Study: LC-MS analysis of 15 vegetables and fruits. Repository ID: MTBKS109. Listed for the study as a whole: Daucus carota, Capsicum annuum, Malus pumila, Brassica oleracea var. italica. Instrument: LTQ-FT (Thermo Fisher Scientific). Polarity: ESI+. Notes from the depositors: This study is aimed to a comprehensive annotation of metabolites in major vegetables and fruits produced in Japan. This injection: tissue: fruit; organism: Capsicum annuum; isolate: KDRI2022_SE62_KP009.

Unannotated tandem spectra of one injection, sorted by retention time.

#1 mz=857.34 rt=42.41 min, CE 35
strong (>30%): 572.46 573.33 677.24 839.32
medium (5-30%): 520.35 574.20 686.21 695.25 710.13 807.46 813.96 821.03 825.08 838.44

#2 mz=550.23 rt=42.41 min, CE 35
strong (>30%): 268.00 532.17
medium (5-30%): 286.08 517.16
weak (<5%): 247.11 373.18 489.19 490.32 496.25 506.22 514.24 518.29 520.23 532.97

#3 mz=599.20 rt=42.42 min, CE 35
strong (>30%): 563.17 581.06
medium (5-30%): 332.26 350.33 351.29 461.12 479.09 515.16 526.92 544.62 545.34 554.35 555.36 580.40

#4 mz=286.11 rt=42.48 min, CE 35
strong (>30%): 164.16 164.99 181.00 182.09 196.91 250.02 268.01
medium (5-30%): 110.87 178.96 200.06 222.00 226.07 227.07 240.15

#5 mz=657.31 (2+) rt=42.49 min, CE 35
strong (>30%): 516.32 634.97 639.56 758.35 798.28
medium (5-30%): 498.33 556.23 613.35 633.35 648.34 761.54 799.36 857.44 1018.43

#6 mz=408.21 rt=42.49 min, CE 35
strong (>30%): 165.95 242.99 390.11
medium (5-30%): 119.99 215.04 225.03
weak (<5%): 197.11 276.97 372.05

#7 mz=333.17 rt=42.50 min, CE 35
strong (>30%): 284.11 291.14
medium (5-30%): 301.18 302.06 316.16
weak (<5%): 248.19 259.23

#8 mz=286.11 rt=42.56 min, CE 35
strong (>30%): 164.15 164.99 181.00 181.99 196.90 250.06 268.05
medium (5-30%): 110.91 121.92 178.99 200.04 222.02 240.09 268.93

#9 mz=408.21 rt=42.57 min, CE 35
strong (>30%): 166.01 243.02 390.07
medium (5-30%): 120.00 215.07 224.96
weak (<5%): 197.07 277.07 372.13

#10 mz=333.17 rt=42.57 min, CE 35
strong (>30%): 284.11 291.12
medium (5-30%): 301.21 302.04 316.15
weak (<5%): 248.11 259.18

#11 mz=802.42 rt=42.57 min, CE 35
strong (>30%): 306.18 784.37
medium (5-30%): 288.13 304.19 640.48 712.25 713.33
weak (<5%): 399.34 508.21 613.49 639.48 682.49 694.35 766.42

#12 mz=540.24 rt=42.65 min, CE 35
strong (>30%): 325.16 409.59 448.63 522.30
medium (5-30%): 229.12 267.95 342.99 353.20 441.41 478.96 481.22 504.22 520.74 532.37

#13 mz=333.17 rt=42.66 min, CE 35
strong (>30%): 284.12 291.11
medium (5-30%): 301.19 302.08 316.06
weak (<5%): 248.23 259.17

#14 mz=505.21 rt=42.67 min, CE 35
strong (>30%): 201.01 229.42 325.32 343.02 384.27 444.71 460.60 469.11 487.26 488.30 495.89
medium (5-30%): 407.22 415.33 423.65

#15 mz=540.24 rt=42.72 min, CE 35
strong (>30%): 227.16 288.39 312.11 325.17 409.57 504.31 521.71 522.35
medium (5-30%): 231.20 358.21 376.51 401.17 406.36 463.06

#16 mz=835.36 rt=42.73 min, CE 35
strong (>30%): 313.13
medium (5-30%): 456.76 621.08 696.54 733.89 735.02 780.54 790.83 792.49 805.04 809.88 817.33
weak (<5%): 766.97 798.08

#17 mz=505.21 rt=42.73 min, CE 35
strong (>30%): 325.12 487.19
medium (5-30%): 223.16 263.21 274.24 288.07 343.28 383.24 423.46 439.31 440.09 440.85 460.24 477.56

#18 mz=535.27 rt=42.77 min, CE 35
strong (>30%): 463.48 481.19 499.28 517.28
medium (5-30%): 351.23 373.17 405.77 414.53 427.10 445.44 454.13 489.29 491.62 526.44

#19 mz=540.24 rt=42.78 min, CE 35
strong (>30%): 312.21 409.59 522.43
medium (5-30%): 229.22 288.34 315.00 325.27 342.19 363.45 379.31 495.39 506.22 514.87 523.63

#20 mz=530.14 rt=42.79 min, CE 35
strong (>30%): 367.85 398.36 399.12 416.25 440.27 470.65 494.66 511.31 512.15 521.10
medium (5-30%): 302.15 362.06 456.93 485.67

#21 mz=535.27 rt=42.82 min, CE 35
strong (>30%): 463.30 499.17 517.25
medium (5-30%): 353.23 354.77 373.31 427.39 454.20 456.69 468.32 469.41 481.32 507.55 510.21

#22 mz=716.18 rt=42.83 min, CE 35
strong (>30%): 570.09
medium (5-30%): 641.90
weak (<5%): 429.13 528.08 585.34 610.40 611.49 623.97 632.94 657.28 685.73 686.42 697.25 697.91

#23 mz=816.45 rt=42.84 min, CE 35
strong (>30%): 452.11 469.26 581.24 598.34 667.39 668.37 685.28 781.35 798.32
medium (5-30%): 339.05 468.26 650.27 763.27 780.37

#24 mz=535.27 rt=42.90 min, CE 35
strong (>30%): 517.33
medium (5-30%): 279.24 329.20 365.27 372.20 373.29 410.30 460.89 463.35 469.25 481.31 499.11 501.89 502.79

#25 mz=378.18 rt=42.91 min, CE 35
strong (>30%): 261.05
medium (5-30%): 181.04 198.95 233.12 265.06 314.94 333.11 360.06 360.87
weak (<5%): 162.83 237.16 276.05 355.07 368.65

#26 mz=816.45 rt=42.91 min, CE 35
strong (>30%): 469.32 581.34 598.33 667.25 668.24 685.44 781.35 798.30
medium (5-30%): 339.03 450.13 452.10 650.22 763.44 780.34

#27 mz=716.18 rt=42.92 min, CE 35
strong (>30%): 570.11
weak (<5%): 555.35 632.60 633.28 641.88 656.99 686.02 697.44

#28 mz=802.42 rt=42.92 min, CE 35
strong (>30%): 306.12 784.36
medium (5-30%): 288.17 468.27 640.40 783.75
weak (<5%): 305.45 670.41 712.54 732.61 740.75 742.50 752.86 764.08

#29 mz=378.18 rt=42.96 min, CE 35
strong (>30%): 260.98
medium (5-30%): 180.85 198.99 233.15 333.30 360.21 361.13
weak (<5%): 163.03 216.13 234.23 265.18 276.06 328.90 368.78

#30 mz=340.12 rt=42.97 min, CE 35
strong (>30%): 322.07
weak (<5%): 233.05 294.05 294.90

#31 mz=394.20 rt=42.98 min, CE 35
strong (>30%): 262.93
medium (5-30%): 235.10 376.16
weak (<5%): 261.15 358.17 384.84

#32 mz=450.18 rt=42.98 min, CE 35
strong (>30%): 432.12
medium (5-30%): 270.19 275.41 288.06 293.26 311.07 354.19 414.29 433.06
weak (<5%): 166.01 167.75 329.28 378.39 390.36

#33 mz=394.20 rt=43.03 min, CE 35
strong (>30%): 262.94
medium (5-30%): 235.06 376.09
weak (<5%): 357.96

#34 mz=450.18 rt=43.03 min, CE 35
strong (>30%): 432.27
medium (5-30%): 166.03 266.25 275.07 288.19 293.20 294.27 311.28 329.23 333.31 378.41 404.85 414.30 415.24

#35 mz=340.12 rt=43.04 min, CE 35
strong (>30%): 322.03
weak (<5%): 233.05 293.98

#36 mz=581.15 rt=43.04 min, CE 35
strong (>30%): 287.04 449.11
weak (<5%): 419.09 563.24

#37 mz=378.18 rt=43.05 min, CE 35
strong (>30%): 261.04 360.20
medium (5-30%): 163.02 167.18 180.83 198.98 232.98 314.85 332.96 361.15
weak (<5%): 198.20 230.18 306.35 369.39

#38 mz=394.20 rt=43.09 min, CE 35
strong (>30%): 262.98
medium (5-30%): 235.04 376.11
weak (<5%): 358.08

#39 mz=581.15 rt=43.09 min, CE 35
strong (>30%): 287.03 449.06
weak (<5%): 419.04

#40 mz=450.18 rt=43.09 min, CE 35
strong (>30%): 288.14 414.27 432.17
medium (5-30%): 236.29 268.20 269.98 293.11 294.21 397.30
weak (<5%): 291.30 309.32 369.40 378.31 379.26

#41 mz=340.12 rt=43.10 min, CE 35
strong (>30%): 322.09
weak (<5%): 233.02

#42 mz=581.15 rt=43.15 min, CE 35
strong (>30%): 287.06 449.03
weak (<5%): 419.19

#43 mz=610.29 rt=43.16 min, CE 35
strong (>30%): 330.15
medium (5-30%): 245.07 312.20 426.13 592.25
weak (<5%): 217.05 281.05 282.14 294.23 300.21 307.07 398.18

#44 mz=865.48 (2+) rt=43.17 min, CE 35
strong (>30%): 572.09 584.43 685.14 698.49 721.65 912.55 1014.34 1027.58 1028.59 1140.60 1241.72
medium (5-30%): 471.02 590.25 1242.79

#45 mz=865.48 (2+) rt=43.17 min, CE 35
strong (>30%): 572.14 685.17 698.39 721.64 912.54 1014.30 1027.52 1028.57 1140.66 1141.65 1241.66 1242.68
medium (5-30%): 471.07 584.42

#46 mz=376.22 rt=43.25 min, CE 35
strong (>30%): 217.06 229.07 244.98
medium (5-30%): 358.10
weak (<5%): 119.97 131.98 263.19 359.28

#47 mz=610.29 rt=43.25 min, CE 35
strong (>30%): 330.13
medium (5-30%): 245.06 312.15 426.11 592.20
weak (<5%): 217.03 281.11 282.20 286.13 294.10 300.22 307.02

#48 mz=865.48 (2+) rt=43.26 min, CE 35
strong (>30%): 572.13 685.29 698.46 912.56 1027.53 1028.64 1140.61 1241.65 1242.58
medium (5-30%): 584.44 721.56 811.62 1014.39 1470.64

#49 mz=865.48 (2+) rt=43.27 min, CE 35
strong (>30%): 470.98 572.09 584.49 685.11 698.48 912.62 1014.30 1027.57 1028.59 1140.65 1241.68 1242.65
medium (5-30%): 590.18 1141.69

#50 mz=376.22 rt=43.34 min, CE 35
strong (>30%): 217.14 229.12 245.01
medium (5-30%): 358.13
weak (<5%): 119.99 132.01 263.23

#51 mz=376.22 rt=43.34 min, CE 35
strong (>30%): 217.06 218.06 229.08 230.05 245.00 246.00
medium (5-30%): 359.10
weak (<5%): 119.88 120.95 132.00 183.09 263.13 264.12 358.09

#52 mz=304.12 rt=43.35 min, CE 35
strong (>30%): 121.93 183.00 286.08
medium (5-30%): 164.98 214.96
weak (<5%): 104.83 258.10 295.24

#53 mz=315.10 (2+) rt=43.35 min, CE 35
strong (>30%): 270.64 372.02
medium (5-30%): 108.97 129.93 133.02 150.99 254.64 297.14 306.04 306.75 308.09 322.03 339.11 500.05

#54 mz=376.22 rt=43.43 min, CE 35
strong (>30%): 217.07 229.18 245.02
medium (5-30%): 358.11
weak (<5%): 119.88 131.93 183.14 263.18

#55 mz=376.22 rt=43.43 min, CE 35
strong (>30%): 218.14 229.09 230.05 245.00 246.00
medium (5-30%): 217.06 359.13
weak (<5%): 119.97 120.96 132.05 133.08 263.07 264.21 358.19

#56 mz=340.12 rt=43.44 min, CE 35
strong (>30%): 322.09
weak (<5%): 233.06 250.95

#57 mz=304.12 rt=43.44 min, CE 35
strong (>30%): 121.83 183.05 286.04
medium (5-30%): 164.98 215.01
weak (<5%): 104.79 123.01 258.14 286.84 294.76

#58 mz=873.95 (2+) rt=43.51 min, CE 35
strong (>30%): 619.31 777.86 786.87 836.40 1128.50 1275.62
medium (5-30%): 397.23 472.29 687.22 705.16 772.78 827.52 1042.62 1113.71

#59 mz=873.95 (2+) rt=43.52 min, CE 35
strong (>30%): 472.26 619.30 778.07 787.09 836.57 1128.54 1275.58 1276.58
medium (5-30%): 687.16 721.49 773.02 828.00 1042.60 1129.64

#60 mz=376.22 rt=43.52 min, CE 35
strong (>30%): 218.11 229.08 230.10 245.06 246.05
medium (5-30%): 217.08 359.23
weak (<5%): 119.86 132.03 133.03 263.12 264.12 358.20 368.42

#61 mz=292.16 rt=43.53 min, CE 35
strong (>30%): 170.98
medium (5-30%): 260.01 274.23
weak (<5%): 96.90 121.96 139.02 229.24 234.93 236.07 246.15 250.91

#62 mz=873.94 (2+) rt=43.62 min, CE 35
strong (>30%): 619.33 777.87 786.87 836.35 1128.47 1275.53
medium (5-30%): 472.21 686.99 705.35 730.54 827.33 837.06 1042.66
weak (<5%): 1029.40

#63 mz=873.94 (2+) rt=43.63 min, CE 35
strong (>30%): 619.32 778.10 787.10 836.63 1128.47 1275.51 1276.57
medium (5-30%): 472.28 687.19 705.31 827.60 1042.61 1113.60 1129.52

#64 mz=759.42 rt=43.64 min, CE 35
strong (>30%): 299.16 412.23 541.33 611.26 628.34 741.36
medium (5-30%): 461.21 524.24 532.13 593.24 610.23 706.28 723.28 724.36

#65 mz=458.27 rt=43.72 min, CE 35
strong (>30%): 288.08 306.22
medium (5-30%): 144.06 270.20 286.08 304.22 440.36
weak (<5%): 134.99 153.15 246.15 252.19 296.08 400.27

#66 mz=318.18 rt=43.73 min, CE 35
strong (>30%): 301.08
weak (<5%): 158.99

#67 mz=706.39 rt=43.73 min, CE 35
strong (>30%): 301.12 318.17 688.28
medium (5-30%): 541.31 559.29 577.27 670.28
weak (<5%): 270.05 523.15 544.32 608.33 617.71 631.41 692.74

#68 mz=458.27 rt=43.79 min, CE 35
strong (>30%): 288.17
medium (5-30%): 143.96 270.19 304.24 306.18 440.32
weak (<5%): 246.09 286.10 441.31 448.90

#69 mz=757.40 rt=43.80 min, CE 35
strong (>30%): 595.24 611.26 703.06 739.45 747.85
medium (5-30%): 228.98 572.15 594.44 621.02 631.94 705.36 713.09 717.34 718.49

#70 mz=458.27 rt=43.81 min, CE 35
strong (>30%): 288.07 289.12 441.26
medium (5-30%): 144.04 145.09 270.22 304.17 305.29 306.18 307.07 440.46 443.30
weak (<5%): 246.24 271.22

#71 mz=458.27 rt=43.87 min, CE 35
strong (>30%): 288.20 440.36
medium (5-30%): 144.02 270.07 304.20 306.13
weak (<5%): 246.06 252.14

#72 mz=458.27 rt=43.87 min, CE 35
strong (>30%): 288.14 289.17 441.29
medium (5-30%): 144.02 145.03 270.18 271.12 304.18 305.42 306.19 307.21 397.75 440.40 443.24

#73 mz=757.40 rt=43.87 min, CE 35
strong (>30%): 588.87 595.20 607.25 608.43 655.47 715.75 720.97 729.97 739.18
medium (5-30%): 285.31 626.71 666.75 700.46 709.45

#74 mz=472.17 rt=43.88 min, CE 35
strong (>30%): 343.10
medium (5-30%): 165.01 179.01 299.26 428.18 454.29
weak (<5%): 161.98 240.07 250.02 308.17 325.08 379.14 397.19 453.61

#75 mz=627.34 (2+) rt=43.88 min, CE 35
strong (>30%): 469.81 470.48 512.26 526.69 597.35 609.24 939.54 940.69
medium (5-30%): 344.20 511.45 598.35 686.11 760.21 938.64

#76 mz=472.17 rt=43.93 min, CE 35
strong (>30%): 343.12
medium (5-30%): 164.96 179.01 299.15 428.13 454.26
weak (<5%): 162.02 240.05 250.10 308.12 325.16 325.96 379.13 453.34

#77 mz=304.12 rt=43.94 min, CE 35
strong (>30%): 286.03
weak (<5%): 181.08 183.00 267.98

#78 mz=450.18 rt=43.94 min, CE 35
strong (>30%): 288.18 432.13
medium (5-30%): 166.04 270.12 414.09
weak (<5%): 201.96 268.08 269.02 284.22 311.67 329.73 357.70 396.16 427.15

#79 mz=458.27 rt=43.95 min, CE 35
strong (>30%): 288.11 289.11 441.27
medium (5-30%): 143.94 270.23 304.16 305.11 306.06 307.17 440.29 443.27
weak (<5%): 246.16 397.75 415.32

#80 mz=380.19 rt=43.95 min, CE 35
strong (>30%): 182.89 200.91 362.36
medium (5-30%): 154.92 164.99 270.03 334.34 344.51 345.15 363.06
weak (<5%): 136.84 179.92 243.13 370.95

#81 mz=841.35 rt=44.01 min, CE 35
strong (>30%): 643.27 647.30 652.23 679.16 684.19 808.79 809.45
medium (5-30%): 522.16 626.26 670.20 678.47 791.24 805.14 823.23

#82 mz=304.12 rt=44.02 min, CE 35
strong (>30%): 286.02
weak (<5%): 268.05

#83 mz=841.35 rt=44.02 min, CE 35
strong (>30%): 643.21 647.25 679.22 684.24 809.24
medium (5-30%): 522.19 626.27 648.27 652.21 680.29 685.26 791.23 805.19 810.33

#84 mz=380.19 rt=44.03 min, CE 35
strong (>30%): 182.87 200.79
medium (5-30%): 165.04 362.19 363.08
weak (<5%): 155.08 177.07 210.47 244.32 334.17 335.19 344.43 345.20 360.97

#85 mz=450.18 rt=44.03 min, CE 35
strong (>30%): 269.88 288.11 432.21
medium (5-30%): 166.16 268.02 414.17
weak (<5%): 165.55 167.07 251.28 252.21 284.14 330.08 396.18 433.07

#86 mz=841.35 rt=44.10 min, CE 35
strong (>30%): 643.18 647.25 679.16 684.22 809.19
medium (5-30%): 464.26 522.19 626.26 629.28 652.21 670.09 791.34 805.20 823.25

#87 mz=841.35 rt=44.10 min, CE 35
strong (>30%): 643.25 647.27 679.18 684.19 809.24
medium (5-30%): 522.26 626.29 648.35 652.22 680.24 685.24 791.26 805.16 810.37

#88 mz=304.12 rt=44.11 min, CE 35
strong (>30%): 286.04
weak (<5%): 268.05

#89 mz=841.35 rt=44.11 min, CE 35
strong (>30%): 645.21 648.25 649.30 680.23 681.22 685.29 686.32 810.20 811.30
medium (5-30%): 644.22 653.26 654.25 679.30 807.15

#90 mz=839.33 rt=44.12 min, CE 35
strong (>30%): 522.30 677.23 684.23 807.26
medium (5-30%): 520.26 645.34 652.36 659.16 682.24 700.33 803.09 821.25
weak (<5%): 490.28 641.36

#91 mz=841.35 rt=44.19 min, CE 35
strong (>30%): 643.20 647.20 679.13 684.23 809.35
medium (5-30%): 464.37 522.36 626.33 652.27 661.20 791.36 805.30 808.74 823.29
